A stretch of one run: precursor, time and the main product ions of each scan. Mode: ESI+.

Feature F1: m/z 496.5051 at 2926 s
strong (>30%): 479.4391
medium (5-30%): 440.2535 478.4725
weak (<5%): 228.1884 439.3092 441.2000 451.5126 461.3997

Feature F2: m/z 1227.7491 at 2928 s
strong (>30%): 309.2367 730.6051 844.7103 915.1134 971.4510 1024.7837 1070.7352 1160.3152 1200.0637 1209.8394
medium (5-30%): 259.0865 376.9249 441.4276 862.7741 893.6211 1039.7289 1098.1118 1101.7870 1140.0430 1169.5669 1182.0586 1191.7427

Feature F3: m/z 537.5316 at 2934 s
strong (>30%): 481.2359 519.5399 520.3687 537.5391
medium (5-30%): 482.3390 490.6872 504.1364 521.2470
weak (<5%): 155.1826 282.1741 309.3796 326.9187 425.2349 449.4778 477.3534 479.1886 491.3958 492.5663 501.5364 505.2460 507.6168 509.5537

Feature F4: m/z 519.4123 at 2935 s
strong (>30%): 501.4478
medium (5-30%): 463.3912 483.5375 502.4669
weak (<5%): 123.1496 165.0798 249.1923 253.1886 265.2599 283.3246 369.2916 391.1947 393.3918 395.4368 419.4912 443.4698 445.3133 455.4082 461.5440 473.4639 484.3187 487.5499

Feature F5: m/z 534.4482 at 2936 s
strong (>30%): 479.2821 516.5039 517.4938
medium (5-30%): 227.2415 229.2065 404.4031 420.5082 423.2594 447.4570 474.6506 476.5713 477.7732 498.6673 499.3427 502.4876 506.7114 526.0601
weak (<5%): 123.1433 180.2086 228.2670 266.2707 270.3146

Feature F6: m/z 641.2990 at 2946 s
strong (>30%): 585.4635 623.7073 624.4978
medium (5-30%): 267.2959 340.0185 511.3295 529.5678 539.6064 583.5480 595.7457 596.6719 622.6324 632.8680
weak (<5%): 353.4294 425.3657 481.5800 483.4409 512.1044 557.5262 584.4783 597.6574 609.5061

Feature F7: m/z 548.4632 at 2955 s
strong (>30%): 493.2583 530.4746 531.5549
medium (5-30%): 193.1348 210.2195 289.2392 290.2047 300.3532 321.2326 361.2012 362.2440 363.3813 377.3576 379.2518 380.2156 436.9485 488.4247 492.6530 502.4752 507.0081 512.4236 516.5218

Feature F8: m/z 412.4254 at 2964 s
strong (>30%): 394.4100
medium (5-30%): 301.2231 352.4249 356.3235 377.3745 395.3449
weak (<5%): 338.3984 366.3220

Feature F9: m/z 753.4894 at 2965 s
strong (>30%): 694.4704
medium (5-30%): 184.0537 570.5302 693.4535 707.4781
weak (<5%): 379.4680 569.5472 649.5724 695.5206 706.5287 734.6888 735.6678 736.4998

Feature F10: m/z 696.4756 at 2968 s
strong (>30%): 363.1693 364.1734 528.2571 584.3190 640.3816
medium (5-30%): 184.0722 186.0766 221.1527 222.1569 281.2457 309.2766 419.2314 420.2362 471.1899 472.1942 510.2411 527.2549 536.2981 567.3220 583.3116 592.3616 648.4184

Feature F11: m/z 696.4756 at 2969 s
strong (>30%): 640.3976 679.3984
medium (5-30%): 648.4632
weak (<5%): 476.4076 584.3380 622.2984 633.5619 639.5714

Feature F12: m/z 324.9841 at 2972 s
strong (>30%): 267.2019 279.2686 280.1949 307.3316
medium (5-30%): 137.1475 169.2160 191.2339 211.1574 213.2586 227.1509 251.2111 254.2550 255.2415 265.2557 282.6973 283.3095 291.1010 293.2446 308.2033
weak (<5%): 111.1203 122.9858 199.2011

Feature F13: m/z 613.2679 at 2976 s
strong (>30%): 239.2204 596.1367
medium (5-30%): 327.2482 339.9970 594.5081
weak (<5%): 557.4161

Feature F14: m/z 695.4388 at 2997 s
strong (>30%): 639.4083 647.4709
medium (5-30%): 475.2680 583.3587
weak (<5%): 419.1879 565.3835 621.4202 661.5268 677.4727

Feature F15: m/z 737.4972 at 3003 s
strong (>30%): 483.4271 552.5661 678.4954 679.6534
medium (5-30%): 184.1308 465.5613 482.5283 495.5642 551.9085 596.6041 610.3921 681.8314 718.9394 719.7198 720.6526
weak (<5%): 311.3610 340.3831 439.4204 481.5087 547.6277 661.7516 674.7365

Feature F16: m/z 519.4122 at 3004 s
strong (>30%): 501.4716
medium (5-30%): 355.2309 459.4953 461.4784 463.4294 473.5578 483.4790 502.5399
weak (<5%): 151.1337 167.1472 249.1468 281.3341 295.2894 333.3241 371.4428 431.4107 432.4922 443.4258 455.4640 474.4521 485.4768 500.1029

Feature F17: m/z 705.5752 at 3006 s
strong (>30%): 184.0599
medium (5-30%): 185.0473 186.0600 687.6177
weak (<5%): 686.6421

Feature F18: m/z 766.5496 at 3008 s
strong (>30%): 625.5324 679.4491 749.5059
medium (5-30%): 184.0329 375.0633 496.3138 579.6813 581.5866 583.5989 668.5797 707.4846 720.6252 748.5033
weak (<5%): 392.4435 413.4221 438.4091 605.7119 623.6708 647.4503 690.5714 706.6932 708.6089

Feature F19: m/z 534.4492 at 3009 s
strong (>30%): 479.3233 516.5727
medium (5-30%): 275.2068 308.3799 348.2507 475.5657 476.5122 477.5071 478.4423 498.6834 502.4966 517.5374
weak (<5%): 279.3282 347.3098 351.9328 408.4140 420.4605 422.4334 474.6658 488.6739 489.5493 499.5602

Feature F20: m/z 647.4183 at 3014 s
strong (>30%): 591.4129
medium (5-30%): 535.3586
weak (<5%): 479.3083 592.2415 629.6813

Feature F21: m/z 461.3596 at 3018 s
strong (>30%): 141.0989 155.1008 289.1485 303.1519 307.1714
medium (5-30%): 83.0890 85.0723 113.1232 149.0026 321.2455
weak (<5%): 443.4183

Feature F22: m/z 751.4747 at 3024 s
strong (>30%): 184.0725 647.4192
medium (5-30%): 185.0759
weak (<5%): 124.9992

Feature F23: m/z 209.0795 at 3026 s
strong (>30%): 149.0127 166.9835 191.1143
medium (5-30%): 182.2363
weak (<5%): 135.1131

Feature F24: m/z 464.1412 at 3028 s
strong (>30%): 343.0138 361.0249
medium (5-30%): 149.0439 223.1668 268.2997 282.3157 324.2858 341.0123 342.0163 351.3225 431.0875

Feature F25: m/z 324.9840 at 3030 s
strong (>30%): 279.2796 280.2626 307.2436
medium (5-30%): 95.0888 137.1500 153.0932 183.1769 193.1411 211.1895 228.9975 247.0637 255.2639 265.3133 267.2809 268.2227 269.3016 289.3599 290.2411 291.2189 293.3410 308.1925
weak (<5%): 225.1677

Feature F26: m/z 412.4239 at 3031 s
strong (>30%): 394.4242
medium (5-30%): 301.3351 356.4303 377.3743 395.4219
weak (<5%): 123.1651 325.0091 352.3836 355.1917 359.4227 367.3284 370.4390

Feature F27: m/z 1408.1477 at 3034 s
strong (>30%): 703.6543 704.6263 886.6927 887.6923
medium (5-30%): 705.5970 888.6764
weak (<5%): 685.6408 686.6809 717.5941 718.7164

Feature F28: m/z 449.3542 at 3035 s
strong (>30%): 141.1857 142.1596 290.2077 291.1709 431.4663 433.1426
medium (5-30%): 99.0839 123.0892 149.1106 289.2952 307.3587 308.2316 309.2085 391.4163 413.4303 432.5284
weak (<5%): 151.1392 165.2041 295.3513 345.2766 393.4370 407.5010

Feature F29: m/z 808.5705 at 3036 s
strong (>30%): 184.0399
medium (5-30%): 185.0586 186.1043 621.5663 649.4935 650.4968 666.5809
weak (<5%): 537.3895 623.6026 667.7042 678.5796 726.5578 749.5787 762.6883

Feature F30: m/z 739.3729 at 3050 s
strong (>30%): 184.0724
medium (5-30%): 155.0093 185.0754 311.2574 598.4885 648.4210
weak (<5%): 95.0844 109.1000 211.0377 312.2610 318.0563 348.4028 587.6866 635.0363 683.5612 733.7116

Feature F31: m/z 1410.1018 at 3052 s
strong (>30%): 703.7137 704.7054 706.6620 707.6142 889.7650 890.6985
medium (5-30%): 705.9600 720.6957 721.6691 889.0630
weak (<5%): 685.6815 717.6688 809.7983 886.7405 887.7856

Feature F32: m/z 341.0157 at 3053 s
strong (>30%): 325.0253 325.9915
medium (5-30%): 111.1016 123.1069 267.2575 281.2353 305.1096 323.3112 327.1070
weak (<5%): 71.0759 95.1021 151.1502 227.0929 249.3137 257.2965 299.2514

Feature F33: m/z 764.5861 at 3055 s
strong (>30%): 579.5277 623.5396 706.5483
medium (5-30%): 184.0013 578.5946
weak (<5%): 577.5414 688.6365 707.1851 746.4969 747.5980

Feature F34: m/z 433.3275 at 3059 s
strong (>30%): 85.1000 127.1325 141.1030 275.1532 289.1544 344.9962 415.4550
medium (5-30%): 149.0289 293.1964 307.2018 343.0151 344.0749 363.1290 416.2995
weak (<5%): 109.1378 123.1292 165.1640 287.9598 321.1249 345.9423 349.3700 375.6930

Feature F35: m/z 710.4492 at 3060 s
strong (>30%): 184.0725 185.0762 186.0767
medium (5-30%): 187.0807

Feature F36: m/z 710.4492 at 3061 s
strong (>30%): 647.5311
medium (5-30%): 184.0406 185.0704 186.1278
weak (<5%): 187.0647 692.7676

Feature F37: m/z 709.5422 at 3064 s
strong (>30%): 184.0724 185.0760
medium (5-30%): 186.0767
weak (<5%): 124.9991 187.0802

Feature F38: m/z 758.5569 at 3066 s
strong (>30%): 184.0450
medium (5-30%): 185.0388 186.0298
weak (<5%): 741.6180

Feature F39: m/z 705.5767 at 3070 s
strong (>30%): 184.0723
medium (5-30%): 185.0759 186.0767

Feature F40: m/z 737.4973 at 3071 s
strong (>30%): 184.0725
medium (5-30%): 185.0763 549.3081 605.3745 661.4399
weak (<5%): 176.8126 278.8154 581.6174 611.0342 687.1842 722.8793

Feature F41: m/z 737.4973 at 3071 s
strong (>30%): 552.5421 679.6384
medium (5-30%): 184.0809 551.6898 661.3992 678.8787 681.3393 719.0732 719.8647 720.7968
weak (<5%): 185.1251 226.1469 452.7819 478.6560 483.4231 585.6854 623.5414 639.7648 674.8715 677.5430 681.9480 693.6583

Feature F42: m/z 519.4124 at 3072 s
strong (>30%): 501.4990
medium (5-30%): 463.3620 483.5099 502.4476
weak (<5%): 123.0968 155.1457 191.2259 281.3512 333.3212 347.3785 377.4392 379.7335 393.4178 407.4329 435.6523 459.4707 460.6778 461.5482 484.4808 487.5038

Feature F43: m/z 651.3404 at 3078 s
strong (>30%): 295.3074 321.9952 595.3920 634.2419
medium (5-30%): 277.3265 594.4466 632.9197
weak (<5%): 181.1634 341.3345 371.0832 539.3630 593.5753 631.8578

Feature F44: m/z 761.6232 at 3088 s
strong (>30%): 184.0129 576.5926
medium (5-30%): 185.1253 283.3283 309.3297 310.3452 523.4025 575.4496 702.6151 703.6586 743.7540 744.7563
weak (<5%): 497.5129 551.5657 577.7173 578.5086 620.6757 621.7746 704.9139 717.7911 726.6549 752.1702

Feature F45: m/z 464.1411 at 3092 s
strong (>30%): 343.0139 361.0251
medium (5-30%): 147.0662 149.0442 159.9171 161.1568 184.0724 214.1006 225.0487 321.1656 341.0140 342.0171 356.9894 359.0269 360.0279 374.9337 389.7767 431.0857 447.1583

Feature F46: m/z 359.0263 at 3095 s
strong (>30%): 91.0527 92.9767 118.0587 121.0667 126.1076 155.8700 166.8147 167.8378 217.7805 221.2791 222.0687 253.2497 265.3293

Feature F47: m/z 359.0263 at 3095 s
strong (>30%): 191.2424 249.3083 341.1927 342.3298
medium (5-30%): 119.0981 147.1205 149.1774 163.0935 197.1320 231.2443 245.1796 247.1829 251.1053 263.1983 263.8561 267.0572 284.3511 299.3495 301.2625 313.2880 327.2344 349.8559

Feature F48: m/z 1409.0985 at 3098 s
strong (>30%): 703.6834 706.6608 889.7505
medium (5-30%): 704.7007 705.8803 720.6369 887.8184 889.0264
weak (<5%): 685.6485 717.6970 886.8193

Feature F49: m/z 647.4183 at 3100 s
strong (>30%): 535.2946 591.3568 647.4191
medium (5-30%): 479.2322

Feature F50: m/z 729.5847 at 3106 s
strong (>30%): 184.0099 670.5336
medium (5-30%): 546.6068 669.6616 711.6661

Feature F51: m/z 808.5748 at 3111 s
strong (>30%): 184.0244 283.2555
medium (5-30%): 185.0252 227.1414 255.1943
weak (<5%): 186.0108

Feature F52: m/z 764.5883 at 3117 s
strong (>30%): 623.5880 706.6217
medium (5-30%): 184.0735 579.5697
weak (<5%): 578.6487 746.4943

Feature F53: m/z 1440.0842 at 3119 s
strong (>30%): 706.7195 707.6501 732.7592 733.6626
medium (5-30%): 708.6284 720.6729 721.6995 734.5938 746.6788 747.6821 890.7501 916.7588 1380.1810
weak (<5%): 722.7607 748.7559 889.7103 915.7092 1381.1777

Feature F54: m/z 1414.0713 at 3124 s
strong (>30%): 706.6413 707.5945
medium (5-30%): 708.5760 720.6257 721.6425 889.7631 890.6846
weak (<5%): 722.6483 1354.1356 1355.0953

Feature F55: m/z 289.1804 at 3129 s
strong (>30%): 107.1310 163.1660 165.2126 191.1893 228.2354 243.2484 247.2997 271.2927 272.2777 273.1975
medium (5-30%): 70.9886 141.1305 150.9442 176.0709 177.2180 183.1242 197.1983 213.1197 215.2208 227.2205 229.2421 245.2251

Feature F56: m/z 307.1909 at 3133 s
strong (>30%): 149.0227 251.0457
medium (5-30%): 109.1005
weak (<5%): 95.0848 98.9448 111.1166 148.1585 177.2215 219.1973 233.1451 241.2599 250.8658

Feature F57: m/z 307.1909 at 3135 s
strong (>30%): 85.0848 149.0440 167.0934 251.0703 289.2215
medium (5-30%): 99.0948 141.1882 179.1713 181.1427 290.2747
weak (<5%): 121.1033 137.1510 169.0821 177.2196 205.2567 207.1574 223.1536 247.3068 249.2954 261.1928 279.2755

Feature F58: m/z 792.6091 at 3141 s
strong (>30%): 607.5576 734.5641
medium (5-30%): 184.0389 605.5756 606.6183 651.5156 733.5189
weak (<5%): 609.5729 707.6645 774.6298 775.5638

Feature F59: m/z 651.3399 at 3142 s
strong (>30%): 295.3247 634.2378
medium (5-30%): 322.0275
weak (<5%): 591.6658 595.4557 632.6355 634.9329

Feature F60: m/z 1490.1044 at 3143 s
strong (>30%): 732.6415 758.6438
medium (5-30%): 733.6350 746.6307 756.6407 757.6965 772.6687 915.6344 941.7349 1431.0623
weak (<5%): 734.6982

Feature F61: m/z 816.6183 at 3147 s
strong (>30%): 631.6516
medium (5-30%): 184.0452 630.6747 675.6152 757.5583 758.6482
weak (<5%): 629.5641 633.6068 798.8846

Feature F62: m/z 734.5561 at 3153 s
strong (>30%): 184.0202
medium (5-30%): 185.0442 186.0400

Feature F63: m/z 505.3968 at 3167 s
strong (>30%): 487.5212
medium (5-30%): 447.4621 449.3289 459.4614 469.5311 488.4424
weak (<5%): 111.1478 277.2360 295.2604 379.3908 405.3576 407.4590 431.5039 445.4343 446.3281 450.1564 475.4812 477.5660 496.8404 497.4913

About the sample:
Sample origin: Homo sapiens
Acquired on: LTQ Orbitrap Velos
Time: 12 h
Material: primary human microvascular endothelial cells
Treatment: icMERS-CoV infection
Method: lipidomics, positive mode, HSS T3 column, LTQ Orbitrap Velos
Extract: MPLEx chloroform phase (lipids)
Data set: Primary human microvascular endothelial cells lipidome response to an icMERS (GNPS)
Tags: omics, lipidomics, MERS-CoV
